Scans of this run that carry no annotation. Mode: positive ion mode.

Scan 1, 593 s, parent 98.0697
ions <- data.frame(mz = c(98.0707, 98.3556),
  intensity = c(100, 4))

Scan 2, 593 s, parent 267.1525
ions <- data.frame(mz = c(178.0328, 191.0818),
  intensity = c(88, 100))

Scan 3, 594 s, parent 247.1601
ions <- data.frame(mz = c(124.1047, 125.0708, 148.0784, 165.0878, 166.1121, 189.0639, 189.0949, 191.0458, 205.1518, 206.1856),
  intensity = c(100, 5, 6, 5, 4, 3, 3, 4, 4, 3))

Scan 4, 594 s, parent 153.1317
ions <- data.frame(mz = c(109.0762, 153.1296),
  intensity = c(8, 100))

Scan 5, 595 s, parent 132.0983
ions <- data.frame(mz = c(90.9814, 117.9453, 121.9469, 121.9817, 122.9690, 123.9101),
  intensity = c(25, 25, 91, 100, 23, 26))

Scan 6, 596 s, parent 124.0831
ions <- data.frame(mz = c(115.9881, 116.9784, 116.9913, 124.0802),
  intensity = c(3, 2, 2, 100))

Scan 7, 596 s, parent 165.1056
ions <- data.frame(mz = c(124.0858),
  intensity = c(100))

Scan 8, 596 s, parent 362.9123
ions <- data.frame(mz = c(219.0905, 226.1548, 243.0621, 252.9142, 264.1736, 319.7823, 334.0942, 341.1533, 361.1794),
  intensity = c(97, 91, 19, 45, 81, 92, 100, 66, 53))

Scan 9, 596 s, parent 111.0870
ions <- data.frame(mz = c(84.9403, 86.9955, 87.9950, 88.9980, 91.9972, 97.0068, 99.0029, 100.0012, 101.0012, 106.0150),
  intensity = c(47, 35, 32, 45, 41, 100, 39, 34, 34, 46))

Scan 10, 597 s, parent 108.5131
ions <- data.frame(mz = c(89.9454, 90.9368, 97.9889, 98.0101, 99.9433, 99.9576),
  intensity = c(39, 84, 43, 100, 54, 67))

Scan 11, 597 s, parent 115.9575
ions <- data.frame(mz = c(75.0247, 91.9593, 93.0331, 93.9524, 96.0998, 98.9534, 106.9394, 113.9627),
  intensity = c(79, 32, 76, 98, 21, 59, 54, 100))

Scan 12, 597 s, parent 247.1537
ions <- data.frame(mz = c(107.0562, 124.0758, 125.0842, 165.1069, 185.0381, 189.1057, 206.1291, 225.8593, 242.8628, 247.1509),
  intensity = c(9, 100, 10, 8, 7, 26, 18, 7, 7, 54))

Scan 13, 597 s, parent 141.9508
ions <- data.frame(mz = c(96.9690, 113.9603, 115.9546, 115.9737, 116.9630, 118.9636, 120.9577, 130.9716, 131.9675, 133.9715),
  intensity = c(34, 72, 20, 31, 16, 30, 17, 16, 100, 30))

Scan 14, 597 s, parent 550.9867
ions <- data.frame(mz = c(115.9608, 133.9654, 228.8966, 248.9942, 321.9162, 324.8405, 455.1925, 510.9637, 526.9718, 545.9371),
  intensity = c(67, 62, 42, 38, 32, 24, 26, 25, 100, 24))

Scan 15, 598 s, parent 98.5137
ions <- data.frame(mz = c(87.0049, 88.0033, 90.9488, 92.9497, 96.0099),
  intensity = c(100, 16, 14, 19, 28))

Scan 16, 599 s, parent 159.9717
ions <- data.frame(mz = c(88.0539, 97.9674, 113.9688, 116.9754, 128.9391, 131.9771, 140.9604, 141.9681, 150.9956, 159.9728),
  intensity = c(21, 23, 25, 8, 13, 20, 17, 37, 13, 100))

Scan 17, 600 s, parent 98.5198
ions <- data.frame(mz = c(87.0062, 88.0087, 88.0216, 90.9423, 96.0043),
  intensity = c(100, 12, 17, 5, 15))

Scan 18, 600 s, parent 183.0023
ions <- data.frame(mz = c(97.9709, 113.9631, 117.9842, 131.9755, 140.9674, 141.9606, 142.9578, 159.9684, 177.9696, 177.9877),
  intensity = c(37, 17, 5, 26, 5, 33, 7, 100, 10, 11))

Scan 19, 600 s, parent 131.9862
ions <- data.frame(mz = c(90.9009, 90.9447, 107.9735, 113.9605, 120.9623, 120.9744, 121.9594, 121.9761),
  intensity = c(22, 17, 7, 100, 39, 47, 18, 25))

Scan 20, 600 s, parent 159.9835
ions <- data.frame(mz = c(84.9596, 97.9672, 106.9444, 113.9612, 120.0231, 131.9774, 133.9896, 141.9621, 142.9559, 155.9849),
  intensity = c(16, 77, 27, 28, 18, 49, 20, 100, 21, 16))

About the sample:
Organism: Homo sapiens
MS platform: maXis
Preparation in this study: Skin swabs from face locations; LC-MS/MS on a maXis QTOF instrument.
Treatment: Colgate facial cleanser
Material: facial skin swab
Time: day 1, 8 hours after first use
Study: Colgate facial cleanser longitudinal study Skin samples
